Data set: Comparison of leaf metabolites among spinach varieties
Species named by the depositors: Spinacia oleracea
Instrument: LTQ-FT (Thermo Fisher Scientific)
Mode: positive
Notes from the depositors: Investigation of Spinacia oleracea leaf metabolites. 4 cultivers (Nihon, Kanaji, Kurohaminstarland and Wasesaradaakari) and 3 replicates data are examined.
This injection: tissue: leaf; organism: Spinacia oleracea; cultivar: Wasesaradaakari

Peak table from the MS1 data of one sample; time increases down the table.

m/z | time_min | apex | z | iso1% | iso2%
610.210 | 11.43 | 1.7e4 | - | - | -
198.185 | 11.43 | 9.3e3 | - | - | -
376.045 | 11.43 | 3.9e3 | - | - | -
391.284 | 11.46 | 1.3e4 | - | - | -
469.353 | 11.49 | 1.9e4 | 1 | 37 | -
534.144 | 11.49 | 1.3e4 | - | - | -
811.399 | 11.49 | 7.8e3 | - | - | -
394.320 | 11.49 | 7.3e3 | - | - | -
382.029 | 11.49 | 6.5e3 | - | - | -
377.041 | 11.52 | 3.1e4 | - | - | -
540.611 | 11.52 | 2.9e4 | - | - | -
613.211 | 11.52 | 8.2e3 | - | - | -
755.061 | 11.52 | 6.4e3 | - | - | -
316.033 | 11.52 | 6.2e3 | - | - | -
1119.723 | 11.56 | 1.8e4 | 1 | 44 | -
812.417 | 11.56 | 1.2e4 | - | - | -
753.064 | 11.56 | 9.5e3 | - | - | -
614.204 | 11.56 | 5.8e3 | - | - | -
607.264 | 11.56 | 5.2e3 | - | - | -
380.032 | 11.59 | 4.3e4 | 1 | 25 | -
376.042 | 11.59 | 1.3e4 | - | - | -
249.206 | 11.59 | 1.3e4 | - | - | -
393.034 | 11.64 | 1.3e4 | - | - | -
235.177 | 11.64 | 1.1e4 | - | - | -
612.207 | 11.67 | 2.5e4 | - | - | -
132.102 | 11.67 | 1.6e4 | - | - | -
810.898 | 11.67 | 1.3e4 | - | - | -
294.264 | 11.67 | 1.1e4 | - | - | -
609.265 | 11.70 | 1.2e4 | - | - | -
198.185 | 11.70 | 1.1e4 | - | - | -
405.459 | 11.70 | 6.7e3 | - | - | -
726.358 | 11.73 | 1.6e4 | - | - | -
174.131 | 11.76 | 1.6e4 | - | - | -
324.207 | 11.76 | 9.9e3 | - | - | -
316.034 | 11.76 | 9.0e3 | - | - | -
380.024 | 11.76 | 5.5e3 | - | - | -
132.102 | 11.82 | 2.9e4 | - | - | -
199.191 | 11.82 | 9.8e3 | - | - | -
173.127 | 11.87 | 4.1e4 | - | - | -
1102.695 | 11.87 | 1.7e4 | - | - | -
376.030 | 11.87 | 1.6e4 | - | - | -
609.290 | 11.87 | 1.2e4 | - | - | -
380.300 | 11.89 | 3.9e4 | - | - | -
338.253 | 11.89 | 1.7e4 | - | - | -
522.378 | 11.89 | 1.4e4 | - | - | -
810.395 | 11.89 | 1.3e4 | - | - | -
188.019 | 12.01 | 9.1e3 | - | - | -
316.033 | 12.04 | 1.2e4 | - | - | -
249.205 | 12.04 | 1.2e4 | - | - | -
223.107 | 12.08 | 3.6e4 | - | - | -
393.033 | 12.08 | 1.5e4 | - | - | -
811.379 | 12.08 | 9.5e3 | - | - | -
391.284 | 12.11 | 1.1e4 | - | - | -
266.232 | 12.17 | 2.5e4 | - | - | -
380.032 | 12.20 | 3.5e4 | - | - | -
249.206 | 12.20 | 1.3e4 | - | - | -
379.038 | 12.23 | 2.7e4 | - | - | -
609.298 | 12.23 | 1.3e4 | - | - | -
173.130 | 12.23 | 1.3e4 | - | - | -
132.102 | 12.26 | 5.2e4 | - | - | -
380.300 | 12.26 | 5.1e4 | - | - | -
378.027 | 12.26 | 1.5e4 | - | - | -
1495.714 | 12.30 | 2.6e4 | - | - | -
394.327 | 12.33 | 2.7e4 | - | - | -
609.259 | 12.36 | 1.4e4 | - | - | -
377.041 | 12.39 | 2.5e4 | - | - | -
266.232 | 12.42 | 2.5e4 | - | - | -
612.207 | 12.53 | 1.8e4 | - | - | -
249.205 | 12.53 | 1.3e4 | - | - | -
377.032 | 12.53 | 5.9e3 | - | - | -
188.019 | 12.56 | 6.6e3 | - | - | -
540.946 | 12.59 | 2.4e4 | - | - | -
469.353 | 12.59 | 1.8e4 | - | - | -
811.380 | 12.59 | 6.2e3 | - | - | -
380.032 | 12.62 | 4.1e4 | - | - | -
266.232 | 12.62 | 3.3e4 | - | - | -
224.185 | 12.66 | 1.2e4 | - | - | -
391.284 | 12.69 | 1.4e4 | - | - | -
195.087 | 12.69 | 6.9e3 | - | - | -
610.264 | 12.69 | 3.7e3 | - | - | -
416.118 | 12.72 | 2.2e4 | - | - | -
538.127 | 12.72 | 9.9e3 | - | - | -
209.128 | 12.76 | 1.0e4 | - | - | -
168.101 | 12.76 | 9.1e3 | - | - | -
266.232 | 12.79 | 3.4e4 | 1 | 14 | -
249.206 | 12.79 | 1.2e4 | - | - | -
188.019 | 12.79 | 7.6e3 | - | - | -
430.191 | 12.82 | 8.5e3 | - | - | -
818.912 | 12.82 | 6.3e3 | - | - | -
142.097 | 12.85 | 5.2e3 | - | - | -
810.399 | 12.87 | 1.4e4 | - | - | -
551.351 | 12.93 | 5.8e3 | - | - | -
209.128 | 12.98 | 1.4e4 | - | - | -
240.145 | 12.98 | 1.0e4 | - | - | -
249.206 | 13.01 | 1.6e4 | - | - | -
224.185 | 13.01 | 9.7e3 | - | - | -
810.897 | 13.04 | 1.1e4 | - | - | -
188.019 | 13.04 | 7.3e3 | - | - | -
538.126 | 13.06 | 3.4e4 | - | - | -
173.128 | 13.06 | 1.7e4 | - | - | -
381.035 | 13.06 | 8.8e3 | - | - | -
199.192 | 13.09 | 3.3e4 | - | - | -
394.170 | 13.09 | 1.1e4 | - | - | -
469.353 | 13.12 | 1.5e4 | - | - | -
380.032 | 13.15 | 4.2e4 | - | - | -
377.041 | 13.15 | 2.9e4 | - | - | -
209.128 | 13.15 | 1.4e4 | - | - | -
198.185 | 13.15 | 1.1e4 | - | - | -
212.055 | 13.15 | 1.1e4 | - | - | -
294.264 | 13.15 | 1.0e4 | - | - | -
249.206 | 13.19 | 1.2e4 | - | - | -
1140.650 | 13.19 | 8.4e3 | - | - | -
143.118 | 13.19 | 7.4e3 | - | - | -
379.038 | 13.22 | 1.8e4 | - | - | -
731.297 | 13.22 | 1.7e4 | 3 | 71 | -
731.798 | 13.22 | 1.1e4 | - | - | -
470.356 | 13.22 | 8.8e3 | - | - | -
430.191 | 13.26 | 3.8e4 | - | - | -
626.970 | 13.26 | 8.9e3 | - | - | -
142.097 | 13.26 | 8.4e3 | - | - | -
207.112 | 13.26 | 7.2e3 | - | - | -
731.463 | 13.29 | 2.1e4 | - | - | -
224.185 | 13.29 | 1.0e4 | - | - | -
378.042 | 13.29 | 5.3e3 | - | - | -
249.206 | 13.32 | 1.6e4 | - | - | -
478.137 | 13.32 | 1.5e4 | - | - | -
1120.722 | 13.32 | 5.9e3 | - | - | -
541.279 | 13.35 | 9.0e3 | - | - | -
380.023 | 13.35 | 4.8e3 | - | - | -
381.035 | 13.38 | 9.6e3 | - | - | -
810.933 | 13.38 | 7.1e3 | - | - | -
391.284 | 13.43 | 1.3e4 | - | - | -
414.196 | 13.45 | 1.9e4 | - | - | -
142.097 | 13.51 | 7.8e3 | - | - | -
626.969 | 13.51 | 6.5e3 | - | - | -
810.399 | 13.54 | 1.9e4 | - | - | -
1495.703 | 13.54 | 1.0e4 | - | - | -
350.101 | 13.54 | 1.0e4 | - | - | -
195.087 | 13.54 | 6.3e3 | - | - | -
811.380 | 13.54 | 5.1e3 | - | - | -
553.594 | 13.57 | 6.0e3 | - | - | -
198.185 | 13.60 | 1.3e4 | - | - | -
391.284 | 13.60 | 1.2e4 | - | - | -
188.019 | 13.60 | 8.2e3 | - | - | -
540.946 | 13.65 | 3.1e4 | - | - | -
551.150 | 13.65 | 1.5e4 | - | - | -
224.185 | 13.65 | 1.3e4 | - | - | -
270.154 | 13.65 | 1.2e4 | - | - | -
380.032 | 13.67 | 4.5e4 | - | - | -
142.097 | 13.67 | 1.0e4 | - | - | -
818.411 | 13.67 | 8.8e3 | - | - | -
810.378 | 13.70 | 1.6e4 | - | - | -
207.113 | 13.70 | 1.1e4 | - | - | -
377.041 | 13.73 | 3.1e4 | - | - | -
249.206 | 13.73 | 1.5e4 | - | - | -
239.139 | 13.76 | 1.2e4 | - | - | -
1120.727 | 13.76 | 7.2e3 | - | - | -
380.032 | 13.79 | 4.9e4 | - | - | -
551.351 | 13.79 | 8.5e3 | - | - | -
266.232 | 13.82 | 4.2e4 | - | - | -
374.108 | 13.82 | 2.2e4 | - | - | -
391.284 | 13.82 | 1.5e4 | - | - | -
173.128 | 13.82 | 9.4e3 | - | - | -
1139.650 | 13.82 | 9.2e3 | - | - | -
810.934 | 13.82 | 8.1e3 | - | - | -
377.041 | 13.86 | 3.1e4 | - | - | -
239.139 | 13.86 | 1.8e4 | - | - | -
1119.723 | 13.86 | 1.4e4 | - | - | -
810.898 | 13.86 | 1.2e4 | - | - | -
224.185 | 13.86 | 1.1e4 | - | - | -
188.019 | 13.86 | 7.8e3 | - | - | -
207.159 | 13.86 | 5.9e3 | - | - | -
198.112 | 13.89 | 2.6e4 | - | - | -
381.035 | 13.89 | 9.6e3 | - | - | -
195.087 | 13.89 | 7.1e3 | - | - | -
818.912 | 13.89 | 6.4e3 | - | - | -
534.145 | 13.89 | 6.1e3 | - | - | -
376.042 | 13.94 | 1.3e4 | - | - | -
607.264 | 13.94 | 6.9e3 | - | - | -
540.611 | 13.97 | 3.4e4 | - | - | -
402.196 | 13.97 | 2.9e4 | - | - | -
236.184 | 13.97 | 2.0e4 | - | - | -
294.264 | 13.97 | 1.0e4 | - | - | -
1495.702 | 13.97 | 8.4e3 | - | - | -
304.641 | 13.97 | 8.0e3 | - | - | -
541.281 | 14.00 | 1.2e4 | - | - | -
377.041 | 14.02 | 3.1e4 | - | - | -
469.353 | 14.02 | 1.7e4 | - | - | -
249.206 | 14.02 | 1.4e4 | - | - | -
142.097 | 14.02 | 9.9e3 | - | - | -
372.186 | 14.10 | 1.3e4 | - | - | -
207.113 | 14.13 | 2.3e4 | - | - | -
385.170 | 14.13 | 1.6e4 | - | - | -
595.180 | 14.13 | 8.8e3 | - | - | -
207.159 | 14.13 | 6.1e3 | - | - | -
582.275 | 14.16 | 2.2e4 | - | - | -
380.023 | 14.19 | 5.2e3 | - | - | -
810.399 | 14.22 | 1.7e4 | - | - | -
381.035 | 14.22 | 9.5e3 | - | - | -
188.019 | 14.22 | 7.9e3 | - | - | -
266.232 | 14.24 | 3.8e4 | - | - | -
378.042 | 14.24 | 6.0e3 | - | - | -
418.170 | 14.27 | 5.2e4 | - | - | -
566.153 | 14.27 | 1.1e4 | - | - | -
460.193 | 14.32 | 2.0e4 | - | - | -
550.249 | 14.32 | 1.0e4 | - | - | -
540.946 | 14.34 | 2.0e4 | - | - | -
208.116 | 14.34 | 1.4e4 | - | - | -
664.201 | 14.34 | 1.2e4 | - | - | -
224.185 | 14.34 | 1.2e4 | - | - | -
470.186 | 14.37 | 9.7e3 | - | - | -
359.154 | 14.40 | 3.5e4 | - | - | -
377.041 | 14.40 | 3.3e4 | - | - | -
373.170 | 14.40 | 1.9e4 | 2 | 70 | -
717.301 | 14.40 | 1.2e4 | - | - | -
433.127 | 14.40 | 1.1e4 | - | - | -
1495.714 | 14.46 | 2.2e4 | - | - | -
236.184 | 14.46 | 2.2e4 | - | - | -
698.334 | 14.46 | 9.5e3 | - | - | -
414.284 | 14.50 | 2.6e4 | - | - | -
609.300 | 14.50 | 1.1e4 | - | - | -
379.038 | 14.53 | 2.6e4 | - | - | -
235.177 | 14.53 | 1.6e4 | - | - | -
609.261 | 14.53 | 1.1e4 | - | - | -
266.228 | 14.53 | 1.0e4 | - | - | -
378.026 | 14.58 | 1.3e4 | - | - | -
651.050 | 14.64 | 2.9e4 | - | - | -
198.185 | 14.64 | 9.7e3 | - | - | -
651.451 | 14.67 | 4.7e4 | - | - | -
651.251 | 14.67 | 3.5e4 | - | - | -
651.651 | 14.67 | 3.5e4 | - | - | -
249.206 | 14.67 | 1.4e4 | - | - | -
207.159 | 14.67 | 5.6e3 | - | - | -
384.114 | 14.72 | 4.9e4 | - | - | -
382.029 | 14.72 | 8.0e3 | - | - | -
267.097 | 14.74 | 1.1e4 | - | - | -
717.953 | 14.74 | 1.0e4 | - | - | -
304.641 | 14.74 | 7.3e3 | - | - | -
377.041 | 14.77 | 3.0e4 | - | - | -
224.185 | 14.77 | 1.4e4 | - | - | -
609.262 | 14.77 | 1.2e4 | - | - | -
516.229 | 14.80 | 6.9e3 | - | - | -
810.433 | 14.80 | 6.5e3 | 2 | 104 | -
236.184 | 14.87 | 2.0e4 | - | - | -
553.260 | 14.87 | 5.9e3 | 3 | 117 | -
294.264 | 14.90 | 8.9e3 | - | - | -
637.044 | 14.94 | 3.5e4 | - | - | -
220.118 | 14.94 | 1.7e4 | - | - | -
810.398 | 14.94 | 1.6e4 | - | - | -
143.118 | 14.94 | 6.2e3 | - | - | -
812.416 | 14.94 | 6.0e3 | - | - | -
637.243 | 14.97 | 3.5e4 | - | - | -
636.843 | 14.97 | 2.4e4 | - | - | -
236.184 | 14.97 | 2.0e4 | - | - | -
142.097 | 15.00 | 1.3e4 | - | - | -
394.341 | 15.00 | 8.7e3 | - | - | -
377.041 | 15.03 | 2.7e4 | - | - | -
220.118 | 15.03 | 2.5e4 | - | - | -
729.207 | 15.03 | 1.3e4 | - | - | -
811.381 | 15.03 | 8.5e3 | - | - | -
607.264 | 15.03 | 5.5e3 | - | - | -
746.234 | 15.06 | 1.8e4 | - | - | -
711.196 | 15.06 | 1.3e4 | - | - | -
324.207 | 15.06 | 8.9e3 | - | - | -
551.150 | 15.06 | 8.0e3 | - | - | -
188.019 | 15.06 | 6.7e3 | - | - | -
376.045 | 15.06 | 3.1e3 | - | - | -
609.264 | 15.09 | 9.6e3 | - | - | -
448.229 | 15.09 | 9.0e3 | - | - | -
143.118 | 15.09 | 6.1e3 | - | - | -
313.137 | 15.12 | 1.6e4 | - | - | -
415.197 | 15.12 | 6.2e3 | - | - | -
198.185 | 15.16 | 1.1e4 | - | - | -
379.038 | 15.19 | 2.2e4 | - | - | -
646.328 | 15.19 | 6.8e3 | - | - | -
811.918 | 15.22 | 2.1e4 | - | - | -
236.184 | 15.22 | 1.9e4 | - | - | -
249.206 | 15.22 | 1.5e4 | - | - | -
612.228 | 15.22 | 1.2e4 | - | - | -
266.232 | 15.25 | 3.9e4 | - | - | -
224.185 | 15.25 | 1.4e4 | - | - | -
541.281 | 15.25 | 1.1e4 | - | - | -
448.188 | 15.28 | 3.6e4 | - | - | -
810.399 | 15.30 | 1.5e4 | - | - | -
405.208 | 15.30 | 3.6e3 | - | - | -
368.155 | 15.34 | 1.3e4 | - | - | -
610.210 | 15.38 | 7.7e3 | - | - | -
460.090 | 15.38 | 7.7e3 | - | - | -
235.182 | 15.41 | 1.1e4 | - | - | -
622.280 | 15.41 | 4.2e3 | - | - | -
394.328 | 15.44 | 9.6e3 | - | - | -
294.264 | 15.44 | 9.1e3 | - | - | -
188.019 | 15.44 | 8.7e3 | - | - | -
143.118 | 15.44 | 7.2e3 | - | - | -
266.232 | 15.47 | 3.7e4 | - | - | -
142.097 | 15.47 | 1.3e4 | - | - | -
609.263 | 15.47 | 1.1e4 | - | - | -
236.184 | 15.53 | 2.2e4 | - | - | -
435.225 | 15.53 | 1.7e4 | - | - | -
873.218 | 15.53 | 7.7e3 | - | - | -
810.933 | 15.53 | 7.4e3 | - | - | -
621.276 | 15.60 | 1.3e4 | - | - | -
1123.676 | 15.60 | 7.3e3 | - | - | -
1120.728 | 15.60 | 7.3e3 | - | - | -
224.185 | 15.63 | 1.4e4 | - | - | -
1139.649 | 15.63 | 9.6e3 | - | - | -
753.065 | 15.63 | 3.8e3 | - | - | -
499.265 | 15.66 | 9.1e3 | - | - | -
623.828 | 15.70 | 1.3e4 | - | - | -
376.042 | 15.70 | 1.3e4 | 1 | 33 | -
553.261 | 15.72 | 7.1e3 | - | - | -
818.412 | 15.72 | 6.4e3 | - | - | -
378.031 | 15.75 | 1.9e4 | - | - | -
142.097 | 15.75 | 1.3e4 | - | - | -
541.484 | 15.75 | 1.1e4 | - | - | -
143.118 | 15.75 | 7.1e3 | - | - | -
236.184 | 15.78 | 1.9e4 | - | - | -
324.207 | 15.78 | 8.7e3 | - | - | -
189.018 | 15.78 | 4.9e3 | - | - | -
266.232 | 15.83 | 3.5e4 | - | - | -
536.197 | 15.83 | 1.7e4 | - | - | -
376.030 | 15.83 | 1.7e4 | - | - | -
198.185 | 15.83 | 1.1e4 | - | - | -
609.261 | 15.83 | 1.0e4 | - | - | -
207.159 | 15.83 | 4.5e3 | - | - | -
142.097 | 15.86 | 1.2e4 | - | - | -
904.187 | 15.86 | 7.6e3 | - | - | -
377.041 | 15.92 | 3.3e4 | - | - | -
903.210 | 15.92 | 1.3e4 | - | - | -
256.175 | 15.95 | 2.0e4 | - | - | -
903.184 | 15.95 | 1.9e4 | - | - | -
609.299 | 15.98 | 8.8e3 | - | - | -
812.419 | 15.98 | 8.6e3 | - | - | -
570.325 | 15.98 | 5.9e3 | - | - | -
392.148 | 16.01 | 2.2e4 | - | - | -
239.211 | 16.01 | 6.7e3 | - | - | -
405.208 | 16.01 | 5.3e3 | - | - | -
810.447 | 16.01 | 5.2e3 | - | - | -
342.175 | 16.06 | 2.0e4 | - | - | -
1120.728 | 16.06 | 8.9e3 | - | - | -
951.261 | 16.09 | 2.0e4 | - | - | -
474.218 | 16.12 | 1.5e4 | - | - | -
198.185 | 16.12 | 1.1e4 | - | - | -
818.412 | 16.12 | 6.6e3 | - | - | -
378.042 | 16.12 | 5.1e3 | - | - | -
786.163 | 16.16 | 2.6e4 | - | - | -
325.149 | 16.16 | 1.6e4 | - | - | -
393.585 | 16.16 | 1.6e4 | - | - | -
342.176 | 16.19 | 3.0e4 | - | - | -
236.183 | 16.19 | 2.0e4 | - | - | -
312.152 | 16.19 | 1.5e4 | - | - | -
143.118 | 16.19 | 6.6e3 | - | - | -
460.090 | 16.22 | 2.7e4 | - | - | -
312.155 | 16.22 | 1.1e4 | - | - | -
1495.708 | 16.22 | 8.7e3 | - | - | -
207.159 | 16.22 | 5.8e3 | - | - | -
376.029 | 16.25 | 1.5e4 | - | - | -
252.217 | 16.25 | 4.4e3 | - | - | -
266.232 | 16.33 | 4.5e4 | - | - | -
465.201 | 16.33 | 1.7e4 | - | - | -
142.097 | 16.36 | 1.7e4 | - | - | -
249.206 | 16.36 | 1.7e4 | - | - | -
519.238 | 16.36 | 1.6e4 | - | - | -
664.247 | 16.36 | 1.6e4 | - | - | -
609.263 | 16.36 | 1.0e4 | - | - | -
188.019 | 16.36 | 9.4e3 | - | - | -
143.118 | 16.36 | 5.1e3 | - | - | -
336.816 | 16.39 | 4.6e4 | 3 | 40 | -
413.141 | 16.39 | 3.2e4 | - | - | -
386.201 | 16.39 | 2.6e4 | - | - | -
381.035 | 16.39 | 1.3e4 | - | - | -
810.933 | 16.39 | 9.5e3 | - | - | -
304.641 | 16.39 | 8.4e3 | - | - | -
188.021 | 16.39 | 5.6e3 | - | - | -
189.018 | 16.39 | 4.3e3 | - | - | -
552.264 | 16.42 | 1.4e4 | - | - | -
394.332 | 16.42 | 9.4e3 | - | - | -
346.153 | 16.42 | 6.7e3 | - | - | -
267.236 | 16.42 | 5.7e3 | - | - | -
388.123 | 16.45 | 1.4e4 | - | - | -
377.041 | 16.48 | 3.5e4 | - | - | -
540.946 | 16.48 | 3.2e4 | - | - | -
385.185 | 16.48 | 2.2e4 | - | - | -
1119.723 | 16.48 | 1.9e4 | - | - | -
224.185 | 16.48 | 1.3e4 | - | - | -
570.324 | 16.48 | 6.6e3 | - | - | -
380.032 | 16.53 | 5.2e4 | - | - | -
493.155 | 16.53 | 1.7e4 | - | - | -
379.038 | 16.56 | 2.7e4 | - | - | -
378.026 | 16.56 | 9.7e3 | - | - | -
1103.702 | 16.56 | 5.9e3 | - | - | -
307.168 | 16.59 | 2.4e4 | - | - | -
223.132 | 16.59 | 1.5e4 | - | - | -
403.196 | 16.59 | 1.0e4 | - | - | -
198.185 | 16.62 | 1.2e4 | - | - | -
377.041 | 16.65 | 3.5e4 | - | - | -
819.218 | 16.65 | 2.3e4 | - | - | -
142.097 | 16.65 | 1.3e4 | - | - | -
339.128 | 16.65 | 1.1e4 | - | - | -
609.263 | 16.65 | 1.0e4 | - | - | -
